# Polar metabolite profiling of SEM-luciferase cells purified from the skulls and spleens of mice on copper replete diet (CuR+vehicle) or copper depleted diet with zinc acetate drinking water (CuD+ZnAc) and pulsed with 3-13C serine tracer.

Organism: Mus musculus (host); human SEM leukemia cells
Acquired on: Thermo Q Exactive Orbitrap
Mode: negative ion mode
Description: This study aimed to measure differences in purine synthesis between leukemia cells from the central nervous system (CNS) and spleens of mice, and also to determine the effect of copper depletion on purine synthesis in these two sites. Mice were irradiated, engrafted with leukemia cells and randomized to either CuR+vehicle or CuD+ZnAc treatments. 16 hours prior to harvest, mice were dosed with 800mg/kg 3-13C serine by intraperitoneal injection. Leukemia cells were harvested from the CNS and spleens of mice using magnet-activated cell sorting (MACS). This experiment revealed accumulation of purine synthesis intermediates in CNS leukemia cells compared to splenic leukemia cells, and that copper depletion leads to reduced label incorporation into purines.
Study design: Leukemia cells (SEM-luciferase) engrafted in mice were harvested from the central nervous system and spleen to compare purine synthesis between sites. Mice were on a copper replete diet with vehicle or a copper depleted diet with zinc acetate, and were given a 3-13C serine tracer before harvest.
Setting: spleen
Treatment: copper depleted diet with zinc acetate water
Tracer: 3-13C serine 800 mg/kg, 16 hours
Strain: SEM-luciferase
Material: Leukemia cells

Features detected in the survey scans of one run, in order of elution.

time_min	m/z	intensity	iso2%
11.77	323.063	1.7e5	-
11.77	113.036	1.6e5	-
11.77	122.968	1.4e5	-
11.77	277.021	1.2e5	-
11.77	299.881	9.8e4	-
11.79	410.961	2.3e5	-
11.79	505.066	2.0e5	-
11.79	177.020	1.6e5	-
11.79	102.028	1.3e5	-
11.81	110.991	3.3e6	-
11.81	288.918	1.0e6	-
11.81	318.048	5.4e5	-
11.81	351.058	2.9e5	-
11.81	435.080	2.0e5	-
11.81	236.106	1.2e5	-
11.81	160.026	1.2e5	-
11.83	207.015	9.6e5	-
11.83	214.001	2.2e5	-
11.83	182.029	1.6e5	-
11.83	81.046	1.2e5	-
11.85	153.031	2.0e5	-
11.87	124.023	2.5e5	-
11.87	347.027	2.4e5	-
11.87	91.717	2.0e5	-
11.88	294.994	1.5e6	-
11.88	363.036	8.4e5	-
11.88	300.037	4.0e5	-
11.88	91.022	3.0e5	-
11.90	197.970	7.4e5	-
11.90	375.039	6.9e5	-
11.90	290.968	4.5e5	-
11.90	169.016	3.7e5	-
11.90	123.987	2.9e5	-
11.90	130.999	2.3e5	-
11.92	372.972	7.2e5	-
11.92	144.997	2.4e5	-
11.94	338.990	1.6e6	-
11.94	197.910	8.3e5	-
11.94	153.987	7.3e5	-
11.94	215.978	7.1e5	-
11.94	124.987	3.0e5	-
11.96	125.995	3.0e6	-
11.96	197.973	2.0e6	-
11.96	156.001	1.9e6	-
11.96	359.027	1.6e6	-
11.96	402.012	1.0e6	-
11.96	106.992	7.5e5	-
11.96	98.967	6.8e5	-
11.96	96.004	5.9e5	-
11.96	193.008	4.6e5	-
11.96	293.998	4.5e5	-
11.96	235.943	4.3e5	-
11.96	91.717	3.7e5	-
11.98	153.991	3.3e6	-
11.98	125.007	2.6e6	-
11.98	107.996	9.5e5	-
11.98	604.072	7.9e5	-
11.98	154.008	6.7e5	-
11.98	154.981	3.4e5	-
12.00	151.994	3.5e6	-
12.00	421.064	1.1e6	-
12.00	453.090	6.7e5	-
12.00	82.996	6.4e5	-
12.00	474.898	5.7e5	-
12.00	317.937	4.1e5	-
12.00	109.012	3.1e5	-
12.02	135.987	2.9e6	-
12.02	169.992	2.9e6	-
12.02	219.969	2.6e6	-
12.02	98.490	2.5e6	-
12.02	460.902	2.0e6	-
12.02	126.986	1.3e6	-
12.02	154.994	1.3e6	-
12.02	201.041	7.0e5	-
12.02	167.989	5.0e5	-
12.02	84.009	3.5e5	-
12.04	168.984	3.3e6	-
12.04	154.997	3.0e6	-
12.04	418.964	7.6e5	-
12.04	164.018	6.1e5	-
12.04	187.025	5.8e5	-
12.04	426.024	4.2e5	-
12.04	105.022	3.1e5	-
12.06	154.003	3.0e6	-
12.06	198.061	1.3e6	-
12.06	153.989	1.3e6	-
12.06	107.000	9.4e5	-
12.06	247.010	8.7e5	-
12.06	155.977	7.1e5	-
12.08	108.004	2.7e6	-
12.08	107.992	2.5e6	-
12.08	153.945	8.5e5	-
12.08	123.995	6.1e5	-
12.08	95.014	5.4e5	-
12.08	98.991	4.9e5	-
12.08	80.012	4.7e5	-
12.08	92.998	4.4e5	-
12.08	201.987	3.6e5	-
12.08	219.052	3.3e5	-
12.10	139.994	3.5e6	-
